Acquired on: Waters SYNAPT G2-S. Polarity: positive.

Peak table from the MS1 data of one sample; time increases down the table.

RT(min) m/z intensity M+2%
13.17 102.128 2.3e3 -
13.17 112.896 8.5e2 -
13.17 354.285 7.8e2 -
13.17 243.942 7.8e2 -
13.17 107.967 6.2e2 -
13.17 385.292 5.4e2 -
13.17 107.061 4.8e2 -
13.17 760.220 4.2e2 -
13.17 275.889 3.9e2 -
13.17 343.172 3.3e2 -
13.17 199.095 2.9e2 -
13.17 347.131 2.5e2 -
13.25 105.954 3.1e3 -
13.25 146.981 2.1e3 -
13.25 232.897 1.9e3 -
13.25 128.144 1.2e3 -
13.25 478.835 1.1e3 -
13.25 248.871 1.1e3 -
13.25 294.940 1.1e3 -
13.25 410.848 1.0e3 -
13.25 189.114 9.2e2 -
13.25 260.898 9.1e2 -
13.25 190.911 8.7e2 -
13.25 546.820 7.9e2 -
13.25 479.852 7.8e2 -
13.25 123.941 7.8e2 -
13.25 182.058 7.5e2 -
13.25 766.762 6.6e2 -
13.25 393.296 6.2e2 -
13.25 178.123 5.9e2 -
13.25 370.869 5.6e2 -
13.25 239.089 5.6e2 -
13.25 103.076 5.6e2 -
13.25 250.867 5.6e2 -
13.25 792.761 5.2e2 -
13.25 685.202 5.0e2 -
13.25 114.894 4.7e2 -
13.25 249.048 4.6e2 -
13.25 218.920 4.1e2 -
13.25 301.140 3.8e2 -
13.25 180.102 3.5e2 -
13.25 157.084 2.6e2 -
13.25 268.848 2.5e2 -
13.25 259.117 2.4e2 -
13.25 303.104 2.3e2 -
13.30 290.074 1.1e3 -
13.30 213.145 7.4e2 -
13.30 845.784 3.9e2 -
13.30 229.155 3.2e2 -
13.30 255.123 3.2e2 -
13.38 206.886 7.0e2 -
13.44 122.964 2.6e3 -
13.44 108.962 2.5e3 -
13.44 132.955 1.4e3 -
13.44 133.064 1.2e3 -
13.44 115.980 4.6e2 -
13.50 197.917 7.5e2 -
13.50 213.889 5.9e2 -
13.58 114.964 7.3e2 -
13.58 151.950 7.0e2 -
13.58 112.980 3.8e2 -
13.64 116.975 1.1e3 -
13.64 111.969 8.6e2 -
13.64 138.959 6.2e2 -
13.64 219.897 4.8e2 -
13.64 321.885 4.4e2 -
13.71 114.972 2.1e3 -
13.71 124.956 8.7e2 -
13.71 160.964 7.7e2 -
13.71 219.929 4.4e2 -
13.71 100.933 3.5e2 -
13.71 396.791 3.3e2 -
13.77 191.941 1.8e3 -
13.77 131.951 1.3e3 -
13.77 181.932 1.2e3 -
13.77 201.887 1.1e3 -
13.77 247.893 9.1e2 -
13.77 135.992 9.1e2 -
13.77 392.815 8.2e2 -
13.77 276.883 7.8e2 -
13.77 173.983 7.2e2 -
13.77 258.887 7.0e2 -
13.77 322.889 5.7e2 -
13.77 218.867 4.2e2 -
13.85 126.972 3.2e3 -
13.85 117.935 2.7e3 -
13.85 158.962 2.6e3 -
13.85 130.967 2.2e3 -
13.85 142.967 2.2e3 -
13.85 112.956 2.1e3 -
13.85 208.943 2.0e3 -
13.85 172.977 1.5e3 -
13.85 262.857 1.3e3 -
13.85 101.940 8.4e2 -
13.85 279.864 7.1e2 -
13.85 234.863 6.4e2 -
13.85 149.927 3.0e2 -
13.91 276.885 7.4e2 -
13.91 303.885 3.5e2 -
13.91 201.956 3.3e2 -
13.91 152.922 2.2e2 -
13.91 194.955 2.1e2 -
13.91 261.908 1.9e2 -
13.91 119.091 1.7e2 -
13.96 130.978 6.4e2 -
13.96 166.934 4.6e2 -
13.96 185.928 2.8e2 -
13.96 129.982 2.3e2 -
13.96 156.994 1.6e2 -
13.96 235.939 1.5e2 -
13.96 425.781 1.1e2 -
14.04 188.938 3.9e2 -
14.04 226.966 3.6e2 -
14.04 288.921 2.0e2 -
14.04 131.986 1.6e2 -
14.04 301.848 1.2e2 -
14.10 287.103 2.5e2 -
14.10 227.949 2.3e2 -
14.10 166.931 2.0e2 -
14.10 160.956 1.5e2 -
14.10 124.088 1.4e2 -
14.17 193.930 4.1e2 -
14.17 297.875 1.6e2 -
14.17 407.820 8.5e1 -
14.23 339.896 2.3e2 -
14.23 234.945 2.2e2 -
14.23 295.839 1.3e2 -
14.31 211.108 2.1e2 -
14.31 141.066 2.0e2 -
14.31 235.170 1.7e2 -
14.31 327.910 1.7e2 -
14.31 205.122 1.2e2 -
14.31 309.854 1.0e2 -
14.36 270.910 2.6e2 -
14.36 153.066 1.8e2 -
14.36 193.131 1.7e2 -
14.36 244.913 1.4e2 -
14.42 195.087 2.5e2 -
14.42 105.034 1.4e2 -
14.42 145.031 1.4e2 -
14.47 174.939 1.8e2 -
14.58 280.097 2.7e2 -
14.58 288.912 1.2e2 -
14.58 124.038 1.2e2 -
